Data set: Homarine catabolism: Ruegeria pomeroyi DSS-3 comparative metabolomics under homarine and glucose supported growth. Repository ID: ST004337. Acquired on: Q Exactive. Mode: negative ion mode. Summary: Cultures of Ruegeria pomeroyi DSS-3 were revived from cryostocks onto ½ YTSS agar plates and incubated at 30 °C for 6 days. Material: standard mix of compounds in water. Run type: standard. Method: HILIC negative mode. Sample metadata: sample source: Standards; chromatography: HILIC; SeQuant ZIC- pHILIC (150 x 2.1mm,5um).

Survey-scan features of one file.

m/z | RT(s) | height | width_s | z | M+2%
121.0284 | 673 | 1.4e5 | 74 | - | -
85.0282 | 673 | 1.3e5 | 23 | - | -
162.0776 | 674 | 4.2e4 | 9 | - | -
146.0542 | 676 | 3.8e4 | 11 | - | -
228.0808 | 677 | 2.9e5 | 13 | 1 | -
121.0396 | 677 | 1.6e5 | 39 | - | -
170.0450 | 678 | 1.8e5 | 20 | - | -
68.9945 | 678 | 4.4e4 | 9 | - | -
157.0114 | 678 | 4.0e4 | 9 | - | -
98.0058 | 679 | 3.2e5 | 13 | - | -
540.0536 | 679 | 2.5e5 | 21 | - | -
243.0178 | 679 | 7.9e4 | 26 | - | -
210.0379 | 679 | 7.6e4 | 21 | - | -
102.0548 | 680 | 2.0e5 | 16 | - | -
67.0289 | 680 | 5.6e4 | 31 | - | -
115.0056 | 680 | 5.1e4 | 22 | - | -
144.0656 | 681 | 3.2e5 | 20 | - | -
157.0610 | 681 | 2.0e5 | 10 | - | -
186.0252 | 681 | 6.0e4 | 18 | - | -
100.0756 | 681 | 4.2e4 | 8 | - | -
146.0238 | 681 | 4.2e4 | 76 | - | -
61.0094 | 681 | 4.0e4 | 18 | - | -
184.0619 | 682 | 5.7e4 | 12 | - | -
135.0666 | 682 | 5.2e4 | 31 | - | -
200.0937 | 682 | 4.4e4 | 13 | - | -
228.0876 | 682 | 3.9e4 | 10 | - | -
89.0133 | 682 | 3.8e4 | 13 | - | -
684.0826 | 683 | 7.4e4 | 15 | - | -
189.0536 | 683 | 4.5e4 | 5 | - | -
61.0140 | 684 | 6.4e4 | 29 | - | -
61.0042 | 685 | 4.5e4 | 7 | - | -
473.2826 | 685 | 3.7e4 | 8 | - | -
88.0392 | 687 | 3.3e5 | 24 | - | -
87.0187 | 687 | 4.2e4 | 41 | - | -
61.0260 | 688 | 6.4e4 | 64 | - | -
153.0047 | 688 | 4.3e4 | 15 | - | -
61.0168 | 689 | 1.5e5 | 12 | - | -
146.0350 | 690 | 6.6e4 | 31 | - | -
127.0502 | 691 | 4.5e4 | 26 | - | -
158.0714 | 691 | 4.3e4 | 13 | - | -
61.0011 | 692 | 1.6e5 | 11 | - | -
228.0360 | 692 | 4.4e4 | 15 | - | -
72.9919 | 692 | 4.3e4 | 15 | - | -
162.9592 | 695 | 4.1e4 | 19 | - | -
173.9834 | 696 | 4.8e4 | 14 | - | -
184.0622 | 696 | 4.4e4 | 16 | - | -
191.9817 | 697 | 7.7e4 | 21 | - | -
119.0604 | 697 | 6.4e4 | 13 | - | -
138.0299 | 697 | 4.2e4 | 11 | - | -
205.0724 | 697 | 3.8e4 | 13 | - | -
238.9483 | 698 | 4.3e4 | 10 | - | -
306.0765 | 698 | 4.1e4 | 17 | - | -
65.9973 | 699 | 1.4e5 | 50 | - | -
140.0455 | 699 | 4.2e4 | 22 | - | -
148.0506 | 700 | 2.8e5 | 17 | - | -
82.0398 | 700 | 2.0e5 | 19 | - | -
133.0509 | 700 | 2.0e5 | 16 | - | -
110.0348 | 700 | 1.9e5 | 16 | - | -
111.0552 | 700 | 1.5e5 | 19 | - | -
108.0191 | 700 | 1.2e5 | 5 | - | -
146.0714 | 700 | 1.1e5 | 14 | - | -
133.0397 | 700 | 7.2e4 | 7 | - | -
94.0035 | 700 | 7.1e4 | 10 | - | -
69.0082 | 700 | 6.8e4 | 16 | - | -
110.0429 | 700 | 5.8e4 | 17 | - | -
227.2013 | 700 | 5.8e4 | 17 | - | -
98.0348 | 700 | 5.6e4 | 7 | - | -
151.0615 | 700 | 5.1e4 | 12 | - | -
158.0464 | 700 | 4.6e4 | 7 | - | -
104.0242 | 700 | 4.5e4 | 10 | - | -
148.0619 | 700 | 4.4e4 | 8 | - | -
204.0887 | 700 | 4.4e4 | 10 | - | -
101.0345 | 700 | 4.2e4 | 7 | - | -
162.0777 | 700 | 4.0e4 | 17 | - | -
118.0399 | 701 | 2.4e5 | 9 | - | -
186.0778 | 701 | 1.7e5 | 7 | - | -
210.0590 | 701 | 1.1e5 | 20 | - | -
149.0459 | 701 | 1.0e5 | 6 | - | -
90.0086 | 701 | 8.9e4 | 18 | - | -
216.0885 | 701 | 8.1e4 | 6 | - | -
201.0775 | 701 | 7.1e4 | 9 | - | -
89.0133 | 701 | 6.9e4 | 24 | - | -
174.0666 | 701 | 5.5e4 | 13 | - | -
203.0933 | 701 | 4.9e4 | 15 | - | -
191.0566 | 701 | 3.8e4 | 19 | - | -
265.0792 | 702 | 6.9e4 | 16 | - | -
287.0612 | 702 | 5.9e4 | 17 | - | -
226.0963 | 702 | 5.3e4 | 10 | - | -
68.9945 | 702 | 4.7e4 | 17 | - | -
132.0292 | 702 | 3.8e4 | 13 | - | -
93.0333 | 703 | 1.6e5 | 142 | - | -
112.9981 | 703 | 1.3e5 | 13 | - | -
247.0811 | 703 | 1.2e5 | 20 | - | -
156.9426 | 703 | 7.0e4 | 27 | - | -
110.0236 | 703 | 5.1e4 | 16 | - | -
96.9762 | 703 | 2.7e5 | 124 | - | -
214.0807 | 703 | 1.1e5 | 32 | - | -
174.9539 | 703 | 1.1e5 | 60 | - | -
82.9597 | 704 | 5.8e4 | 34 | - | -
232.9243 | 705 | 1.3e5 | 52 | - | -
138.0188 | 705 | 8.2e4 | 25 | - | -
89.0232 | 705 | 6.0e4 | 12 | - | -
164.0820 | 705 | 5.8e4 | 34 | - | -
155.9460 | 705 | 5.7e4 | 63 | - | -
61.0092 | 705 | 5.1e4 | 11 | - | -
128.0091 | 705 | 4.5e4 | 70 | - | -
129.0295 | 705 | 4.1e4 | 22 | - | -
102.9875 | 706 | 5.8e4 | 12 | - | -
154.0613 | 706 | 5.3e4 | 31 | - | -
163.0617 | 707 | 2.3e5 | 23 | - | -
122.0349 | 707 | 1.8e5 | 5 | - | -
173.9567 | 707 | 1.7e5 | 67 | - | -
189.0774 | 707 | 1.3e5 | 4 | - | -
93.0082 | 707 | 1.1e5 | 7 | - | -
133.0590 | 707 | 6.2e4 | 11 | - | -
133.9841 | 707 | 4.5e4 | 16 | - | -
150.0299 | 707 | 4.5e4 | 17 | - | -
72.9919 | 707 | 4.1e4 | 18 | - | -
66.0085 | 708 | 1.6e5 | 20 | - | -
142.0499 | 708 | 7.5e4 | 17 | - | -
139.0503 | 708 | 4.6e4 | 28 | - | -
235.9532 | 709 | 7.0e4 | 57 | - | -
61.0169 | 710 | 1.3e5 | 14 | - | -
123.9010 | 710 | 7.1e4 | 24 | - | -
122.9664 | 710 | 4.4e4 | 65 | - | -
103.9977 | 710 | 3.7e4 | 16 | - | -
341.1091 | 711 | 4.3e4 | 24 | - | -
194.9393 | 712 | 4.3e4 | 14 | - | -
157.0511 | 713 | 1.8e5 | 7 | - | -
147.0667 | 713 | 1.4e5 | 11 | - | -
69.0082 | 713 | 6.1e4 | 8 | - | -
200.0409 | 713 | 6.0e4 | 17 | - | -
119.0239 | 713 | 4.9e4 | 7 | - | -
116.0242 | 713 | 4.8e4 | 16 | - | -
140.0456 | 713 | 4.2e4 | 5 | - | -
203.0933 | 713 | 3.9e4 | 13 | - | -
146.0543 | 713 | 3.7e4 | 9 | - | -
161.0640 | 714 | 6.4e4 | 18 | - | -
77.9683 | 714 | 6.3e4 | 40 | - | -
201.0775 | 714 | 5.5e4 | 13 | - | -
133.0590 | 714 | 5.1e4 | 5 | - | -
116.0705 | 714 | 4.5e4 | 20 | - | -
112.0141 | 714 | 4.4e4 | 15 | - | -
84.0191 | 714 | 4.0e4 | 5 | - | -
102.0548 | 715 | 2.1e5 | 18 | - | -
214.0804 | 715 | 1.4e5 | 25 | - | -
98.0235 | 716 | 2.1e5 | 31 | - | -
74.0235 | 716 | 1.3e5 | 29 | - | -
182.0427 | 716 | 9.7e4 | 20 | - | -
240.0337 | 716 | 4.7e4 | 17 | - | -
225.0892 | 716 | 4.2e4 | 9 | - | -
348.0061 | 716 | 4.0e4 | 12 | - | -
238.9484 | 716 | 3.7e4 | 32 | - | -
61.9981 | 717 | 1.0e5 | 30 | - | -
196.0221 | 717 | 8.1e4 | 18 | - | -
157.0112 | 717 | 4.0e4 | 10 | - | -
61.0012 | 718 | 1.4e5 | 5 | - | -
88.0028 | 718 | 1.4e5 | 169 | - | -
86.5155 | 718 | 8.3e4 | 17 | - | -
227.2013 | 718 | 4.7e4 | 29 | - | -
178.0021 | 718 | 5.4e4 | 23 | - | -
228.0887 | 718 | 3.7e4 | 10 | - | -
61.0166 | 720 | 1.4e5 | 15 | - | -
311.9884 | 720 | 1.0e5 | 15 | - | -
147.0290 | 720 | 9.4e4 | 60 | - | -
663.1056 | 720 | 8.5e4 | 13 | - | -
110.9841 | 720 | 7.0e4 | 48 | - | -
95.9749 | 721 | 5.5e4 | 25 | - | -
68.9945 | 721 | 5.3e4 | 16 | - | -
140.0178 | 722 | 1.3e5 | 20 | - | -
134.9596 | 722 | 9.0e4 | 101 | - | -
79.9561 | 722 | 5.6e4 | 21 | - | -
226.8229 | 722 | 3.9e4 | 8 | - | -
662.1021 | 723 | 2.3e5 | 18 | - | -
115.0389 | 723 | 6.9e4 | 130 | - | -
105.9348 | 723 | 6.5e4 | 112 | - | -
389.9655 | 723 | 4.0e4 | 10 | - | -
139.0254 | 724 | 9.4e4 | 21 | - | -
245.9385 | 727 | 5.6e4 | 25 | - | -
98.0347 | 727 | 3.8e4 | 10 | - | -
61.0016 | 728 | 1.4e5 | 13 | - | -
559.0671 | 728 | 5.8e4 | 14 | - | -
221.1542 | 728 | 4.2e4 | 8 | - | -
192.9878 | 729 | 5.7e4 | 12 | - | -
221.9717 | 730 | 1.2e5 | 20 | - | -
86.0316 | 730 | 5.9e4 | 16 | - | -
232.9681 | 730 | 4.2e4 | 10 | - | -
558.0641 | 731 | 2.7e5 | 15 | - | -
136.0506 | 732 | 3.4e5 | 16 | - | -
122.0236 | 732 | 2.3e5 | 34 | - | -
66.0085 | 732 | 2.0e5 | 7 | - | -
124.0505 | 732 | 1.7e5 | 15 | - | -
108.0191 | 732 | 1.5e5 | 10 | - | -
161.0458 | 732 | 1.0e5 | 4 | - | -
144.0557 | 732 | 1.0e5 | 10 | - | -
61.0169 | 732 | 9.5e4 | 10 | - | -
108.0555 | 732 | 8.3e4 | 16 | - | -
202.0728 | 732 | 7.4e4 | 15 | - | -
134.0713 | 732 | 6.5e4 | 14 | - | -
84.0191 | 732 | 6.4e4 | 21 | - | -
